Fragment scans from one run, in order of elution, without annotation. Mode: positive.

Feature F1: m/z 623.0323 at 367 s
623.032; 88,
558.018; 29,
541.008; 11,
540.006; 100,
477.988; 38,
475.993; 25,
457.987; 5,
455.985; 21,
415.972; 13,
413.975; 14,
393.970; 22,
353.959; 6,
351.959; 9,
331.953; 15,
291.938; 5,
290.925; 6,
289.942; 8,
287.947; 7

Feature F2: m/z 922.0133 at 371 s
922.018; 100,
769.727; 9,
471.065; 5,
464.271; 6,
420.275; 6,
341.206; 6,
327.243; 7,
318.232; 10,
317.132; 6,
299.132; 6,
263.256; 5,
260.176; 6,
230.184; 6,
223.187; 5,
209.029; 5,
204.110; 5,
191.023; 6,
124.118; 7

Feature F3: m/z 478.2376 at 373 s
365.249; 22,
365.214; 8,
364.244; 100,
364.178; 12,
354.229; 9,
346.233; 14,
295.279; 16,
294.276; 32,
256.263; 17,
247.241; 9,
210.110; 8,
165.073; 16,
163.113; 9,
142.051; 18,
139.112; 8,
111.047; 14,
107.092; 8,
103.008; 8

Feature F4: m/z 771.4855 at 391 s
771.486; 100,
768.539; 1,
570.717; 1,
555.341; 1,
450.322; 1,
374.197; 1,
364.248; 1,
362.267; 1,
362.194; 1,
292.233; 1,
291.235; 1,
289.250; 1,
235.074; 1,
210.081; 1,
199.091; 1,
159.082; 1,
133.083; 1

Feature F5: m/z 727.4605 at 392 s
727.460; 100,
405.299; 1,
397.284; 1,
396.276; 1,
364.277; 1,
321.261; 1,
320.255; 1,
318.233; 1,
198.222; 1,
136.075; 1,
133.087; 1

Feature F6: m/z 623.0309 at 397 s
623.031; 95,
558.016; 30,
541.006; 14,
540.006; 100,
477.989; 37,
475.994; 19,
457.985; 6,
455.985; 20,
415.972; 15,
413.980; 16,
393.971; 20,
353.951; 5,
351.961; 8,
333.952; 6,
331.954; 9,
290.928; 6,
289.942; 7,
269.936; 7

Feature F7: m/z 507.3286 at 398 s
507.328; 100,
447.263; 4,
313.302; 4,
312.298; 8,
311.293; 32,
297.209; 3,
240.232; 3,
210.933; 3,
172.131; 3,
171.058; 3,
156.100; 5,
154.091; 4,
153.057; 3,
149.031; 3,
136.118; 3,
135.082; 4,
107.086; 4,
102.092; 4

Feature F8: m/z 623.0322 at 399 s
623.032; 93,
558.019; 31,
541.009; 11,
540.006; 100,
478.982; 6,
477.991; 37,
475.994; 24,
457.984; 7,
455.985; 19,
415.971; 15,
413.976; 17,
393.971; 23,
353.957; 5,
351.964; 7,
331.952; 11,
290.928; 5,
289.942; 7,
269.938; 5

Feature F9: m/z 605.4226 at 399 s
605.422; 100,
441.288; 2,
396.403; 2,
354.220; 3,
354.161; 3,
350.297; 5,
350.272; 4,
337.254; 2,
321.239; 2,
318.244; 3,
306.226; 2,
274.210; 4,
181.163; 2,
175.109; 2,
154.087; 2,
123.081; 2,
121.100; 3,
107.084; 2

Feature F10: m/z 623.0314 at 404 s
623.032; 85,
558.015; 32,
541.008; 13,
540.006; 100,
478.988; 5,
477.989; 38,
475.992; 21,
457.983; 6,
455.986; 17,
415.972; 15,
413.974; 12,
395.963; 6,
393.971; 24,
351.959; 10,
331.953; 14,
280.262; 14,
263.236; 7,
245.224; 6

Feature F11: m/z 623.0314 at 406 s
623.034; 92,
558.018; 33,
541.007; 12,
540.006; 100,
478.990; 7,
477.988; 40,
475.994; 25,
455.987; 22,
415.971; 19,
413.978; 17,
393.971; 20,
351.960; 9,
331.952; 11,
291.941; 7,
289.942; 8,
280.262; 17,
263.235; 12,
245.224; 9

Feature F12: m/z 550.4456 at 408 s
550.446; 64,
532.433; 5,
322.207; 6,
321.204; 20,
265.147; 5,
257.265; 13,
256.263; 100,
209.082; 3

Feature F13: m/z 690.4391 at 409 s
397.298; 9,
396.286; 38,
377.318; 11,
376.316; 19,
375.132; 5,
335.270; 9,
334.273; 18,
323.307; 7,
299.132; 8,
295.279; 18,
294.278; 100,
282.278; 11,
278.106; 7,
243.111; 6,
212.103; 5,
198.220; 9,
136.075; 20,
107.051; 6

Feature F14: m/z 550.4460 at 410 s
550.448; 49,
532.435; 7,
378.279; 3,
322.215; 9,
321.205; 19,
311.256; 3,
280.178; 4,
274.276; 17,
265.141; 10,
257.265; 24,
256.263; 100,
242.244; 3,
221.118; 8,
203.104; 4,
175.152; 4,
175.113; 6,
123.117; 4

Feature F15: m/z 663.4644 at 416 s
663.463; 100,
661.478; 1,
385.289; 1,
368.232; 1,
354.217; 1,
345.240; 1,
320.259; 1,
318.232; 1,
300.223; 1,
294.281; 1,
263.179; 1,
226.089; 1,
198.225; 1,
197.103; 1,
194.130; 1,
191.083; 1,
181.128; 1,
114.098; 1

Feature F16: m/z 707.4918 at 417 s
707.493; 100,
704.474; 3,
646.478; 3,
548.774; 3,
540.760; 5,
384.273; 3,
382.197; 4,
323.140; 3,
322.156; 3,
310.208; 3,
302.247; 4,
294.277; 5,
294.237; 4,
279.233; 3,
250.114; 3,
233.086; 3,
205.133; 3,
109.100; 4

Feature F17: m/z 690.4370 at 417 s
538.369; 7,
521.327; 7,
520.781; 6,
406.174; 6,
375.120; 7,
323.299; 7,
316.164; 6,
295.280; 27,
294.278; 100,
266.244; 6,
265.255; 9,
233.083; 9,
212.100; 13,
198.220; 14,
167.081; 7,
136.076; 27,
107.051; 7,
101.072; 8

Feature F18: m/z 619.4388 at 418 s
619.439; 100,
558.016; 18,
541.010; 4,
540.007; 54,
478.983; 3,
477.988; 20,
475.992; 12,
457.980; 3,
455.986; 12,
415.972; 10,
413.975; 6,
393.973; 10,
351.959; 5,
331.955; 6,
329.957; 3,
320.258; 4,
291.939; 4,
290.926; 3

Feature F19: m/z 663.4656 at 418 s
663.466; 100,
661.480; 3,
383.256; 2,
379.696; 2,
368.252; 3,
364.277; 2,
334.257; 6,
278.111; 3,
259.177; 3,
252.203; 2,
209.158; 2,
199.154; 2,
198.219; 4,
193.116; 2,
173.134; 3,
152.064; 2,
119.074; 2,
96.089; 2

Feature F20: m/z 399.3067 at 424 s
399.307; 72,
312.296; 13,
311.296; 100,
288.930; 3

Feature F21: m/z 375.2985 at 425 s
375.300; 100,
339.225; 3,
219.051; 4,
181.126; 3,
170.158; 4,
147.075; 3

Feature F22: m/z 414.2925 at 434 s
412.374; 10,
378.325; 5,
377.321; 22,
376.318; 93,
312.294; 30,
311.294; 100,
302.243; 6,
280.261; 4,
263.237; 7,
245.228; 8,
201.022; 4,
150.094; 4,
139.116; 4,
138.103; 5,
128.108; 4,
119.085; 5,
114.094; 4,
95.077; 3

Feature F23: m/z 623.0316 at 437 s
623.029; 100,
559.011; 5,
558.016; 33,
541.004; 11,
540.003; 100,
477.988; 35,
475.993; 22,
457.978; 6,
455.986; 23,
415.974; 10,
413.976; 14,
395.963; 5,
393.966; 19,
351.957; 13,
333.947; 6,
331.950; 11,
291.938; 7,
289.942; 6

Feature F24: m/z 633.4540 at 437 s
633.455; 86,
631.488; 5,
630.467; 3,
354.271; 19,
353.265; 100,
305.266; 10,
304.259; 38,
282.275; 11,
280.259; 9,
263.240; 4,
246.232; 3,
245.226; 3

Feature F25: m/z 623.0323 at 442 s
623.034; 95,
558.018; 35,
541.013; 10,
540.006; 100,
477.989; 39,
475.992; 27,
455.991; 22,
415.971; 14,
413.978; 17,
411.980; 5,
395.964; 6,
393.970; 21,
373.964; 7,
351.961; 10,
331.955; 11,
329.958; 6,
318.302; 9,
289.943; 5

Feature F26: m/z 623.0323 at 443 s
623.031; 83,
558.017; 34,
541.004; 12,
540.006; 100,
478.988; 6,
477.991; 33,
475.992; 22,
457.984; 6,
455.988; 20,
415.971; 15,
413.976; 14,
393.971; 23,
351.961; 11,
331.954; 14,
329.956; 6,
304.259; 19,
290.927; 6,
289.943; 8

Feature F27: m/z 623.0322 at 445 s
623.033; 86,
558.018; 34,
541.007; 11,
540.006; 100,
477.989; 50,
475.993; 27,
457.984; 6,
455.988; 15,
415.971; 14,
413.977; 14,
393.970; 22,
353.955; 6,
351.956; 10,
331.952; 14,
304.258; 6,
290.924; 6,
289.941; 8,
274.277; 6

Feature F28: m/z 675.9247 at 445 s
652.402; 23,
512.262; 13,
406.171; 12,
392.154; 14,
294.278; 44,
282.278; 14,
278.111; 28,
261.086; 20,
250.120; 16,
243.109; 15,
233.092; 15,
223.205; 13,
212.102; 32,
198.222; 56,
167.082; 13,
136.075; 100,
107.052; 12,
101.071; 15

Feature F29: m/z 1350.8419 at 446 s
1059.580; 21,
1058.579; 63,
1057.574; 100,
1041.549; 34,
1040.548; 50,
1039.562; 19,
1023.519; 29,
815.466; 18,
653.408; 16,
652.402; 43,
521.333; 17,
441.302; 22,
423.298; 17,
410.165; 17,
392.155; 19,
299.136; 16,
212.103; 37,
198.222; 23

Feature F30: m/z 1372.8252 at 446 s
1372.830; 63,
1091.544; 4,
1082.549; 11,
1081.561; 20,
1080.547; 51,
1079.555; 100,
1064.549; 4,
1062.550; 5,
1061.559; 5,
1053.525; 4,
1049.546; 4,
459.342; 5,
406.170; 5,
358.324; 4,
278.113; 5,
243.133; 4,
209.093; 5,
136.080; 4

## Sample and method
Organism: Bacillus subtilis
Acquired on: maXis
Strain: EA-CB0015
Run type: standard
Dataset: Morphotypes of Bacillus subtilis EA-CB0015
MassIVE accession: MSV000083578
